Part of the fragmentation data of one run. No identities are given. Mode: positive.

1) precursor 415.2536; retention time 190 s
86.0956:830 89.0591:842 133.0850:999 285.1920:701 355.1261:775 369.1403:923 397.1375:862

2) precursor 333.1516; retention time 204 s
333.1510:999 333.1829:30

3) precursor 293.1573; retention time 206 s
105.0330:39 171.1202:898 172.1236:62 275.1461:53 293.1564:999

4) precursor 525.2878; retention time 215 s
70.0651:12 71.8770:10 84.0810:10 109.0441:10 110.0611:10 112.9722:10 158.0278:9 178.8040:9 231.0998:9 297.1160:9 382.4211:10 392.1778:14 407.1833:10 447.1370:16 461.1480:10 465.1543:17 493.1359:15 493.1839:21 507.1593:31 507.2115:37 507.4600:10 525.2909:999

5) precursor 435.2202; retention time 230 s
194.0816:12 300.2176:10 347.1617:12 357.1422:14 361.1390:15 371.1526:11 373.1704:13 375.1181:12 375.1563:23 385.1375:12 389.1272:16 389.1695:14 391.1829:16 403.1077:11 403.1499:37 416.2998:33 417.1103:24 417.1633:58 417.2036:16 417.3038:20 418.1503:15 435.2155:999

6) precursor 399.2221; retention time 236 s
117.0544:999 140.9445:406 144.1277:412 159.9153:423 186.9990:443 192.1156:378 243.1277:602 286.9976:408 293.1568:440 308.0053:387 382.2019:872

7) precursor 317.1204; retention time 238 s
317.1212:999 317.1540:213

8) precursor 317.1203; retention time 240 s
158.1171:15 317.1194:999

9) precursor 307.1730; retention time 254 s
185.1359:999 186.1392:88 307.1723:741

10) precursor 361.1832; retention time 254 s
361.1469:674 361.1829:999

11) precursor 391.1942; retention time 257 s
363.1615:20 364.1686:5 374.1616:7 391.1914:999

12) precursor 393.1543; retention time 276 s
191.0697:21 219.0634:33 333.1404:31 343.1258:36 349.1245:28 361.1350:47 361.1737:43 375.1510:63 375.1902:39 393.1503:999

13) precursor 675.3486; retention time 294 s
176.1064:226 177.1112:28 206.1168:26 234.1119:32 601.3461:261 602.3487:93 675.3464:999

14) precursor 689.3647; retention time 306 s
81.0968:12 121.0999:11 149.0965:11 190.1221:224 202.8104:10 220.1329:90 248.1272:170 251.1806:11 257.1172:11 268.9257:12 305.1542:11 307.1643:27 371.2481:11 433.9323:13 459.0898:11 517.5035:13 615.3624:210 679.3056:16 689.3635:999

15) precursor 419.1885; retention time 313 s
295.1392:5 333.1516:7 347.1299:7 387.1537:14 391.1558:28 401.1591:8 407.9978:6 419.1833:999

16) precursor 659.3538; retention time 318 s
176.1064:220 177.1107:22 206.1164:39 234.1119:36 330.2209:14 585.3515:228 586.3540:78 659.3516:999

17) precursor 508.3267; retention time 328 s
110.0960:19 490.3148:97 508.3193:999

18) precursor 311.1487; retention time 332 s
187.1111:53 191.1059:64 205.1218:217 215.1062:101 219.1005:40 229.1221:42 233.1166:789 247.1317:52 251.1262:174 261.1114:132 265.1426:999 279.1208:64 293.1365:41 311.1448:842

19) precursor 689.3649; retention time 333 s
176.1065:472 177.1116:51 206.1165:54 234.1124:53 601.3462:373 602.3499:144 689.3623:999

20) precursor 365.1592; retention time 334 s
217.0848:310 217.1218:313 231.1016:404 241.1215:446 245.1164:577 259.0941:379 259.1312:636 273.1082:467 273.1469:389 283.1309:324 287.1266:999 291.1183:380 301.1419:716 305.1388:860 315.1227:469 319.1540:697 329.1365:587 329.1725:330 333.0956:476 333.1370:622 347.1473:833 347.1852:645

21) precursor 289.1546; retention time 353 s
97.0644:188 108.0440:122 122.0597:341 138.0910:562 140.1066:264 150.0546:999 152.0702:127 155.1062:44 164.0702:457 202.1221:45 216.1014:43 229.1196:45 230.1171:180 243.1367:44 244.1327:164 261.1590:41 272.1277:385 289.1511:664

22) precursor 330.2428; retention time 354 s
329.1932:6 330.2417:999

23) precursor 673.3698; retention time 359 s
156.1023:33 176.1064:374 177.1142:32 206.1176:56 234.1120:61 585.3515:349 586.3566:45 673.3683:999

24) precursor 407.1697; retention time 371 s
123.0801:37 241.1213:42 283.1333:41 297.1467:40 301.1422:55 311.1263:41 315.1217:40 315.1582:56 329.1372:63 329.1723:38 333.1309:39 343.1930:38 347.1479:61 357.1299:36 361.1660:40 363.1767:61 371.1429:37 375.0995:47 375.1440:84 389.1533:90 389.1998:58 407.1661:999

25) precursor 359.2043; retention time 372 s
299.1281:6 313.1440:7 313.1799:6 341.1382:6 341.1744:8 359.2029:999

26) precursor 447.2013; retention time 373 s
161.0965:474 165.0917:504 175.1120:431 231.1024:497 299.1283:600 323.1282:460 323.1638:546 327.1249:435 341.1745:563 355.1572:437 365.1736:469 369.1371:438 369.1706:513 373.1652:433 383.1851:466 387.1452:574 387.1813:516 397.1639:437 403.1711:613 415.1848:648 429.1404:733 429.1869:999

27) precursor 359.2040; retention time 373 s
359.1657:185 359.2029:999

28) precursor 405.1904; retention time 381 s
214.1583:121 215.1060:112 215.1617:135 285.1094:56 285.1491:60 299.1333:63 299.1581:70 313.1439:97 317.1371:59 327.1236:77 327.1596:110 341.1743:95 345.1367:80 345.1662:81 355.1529:60 359.1870:87 361.1631:87 369.1664:78 373.1258:92 373.1672:69 387.1789:120 405.1927:999

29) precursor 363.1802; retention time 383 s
229.1210:291 243.1001:243 243.1375:319 257.1154:335 257.1530:354 267.1379:221 271.1320:233 271.1675:299 275.1268:263 285.1114:368 285.1479:612 289.1385:230 299.1624:388 303.1210:444 303.1575:456 317.1377:292 317.1726:565 327.1570:355 331.1171:333 331.1515:318 345.1324:260 345.1678:999

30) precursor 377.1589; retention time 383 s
229.1224:50 253.1222:43 257.1154:58 271.1316:61 285.1109:57 285.1461:42 299.1299:78 299.1607:78 313.1413:55 313.1774:46 317.1371:97 317.1730:43 327.1205:42 331.1519:78 331.1876:41 341.1362:45 341.1700:47 345.1315:89 345.1687:52 359.1494:114 359.1816:110 377.1543:999

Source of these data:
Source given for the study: environmental samples
Instrument: LTQ Orbitrap Elite
This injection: extract: PPL solid-phase extraction; material: seawater or river water; setting: surf zone; method: LC-MS/MS positive mode, LTQ Orbitrap Elite; latitude and longitude as deposited: 32.54 N, 117.13 W; site: Border Field
Dataset: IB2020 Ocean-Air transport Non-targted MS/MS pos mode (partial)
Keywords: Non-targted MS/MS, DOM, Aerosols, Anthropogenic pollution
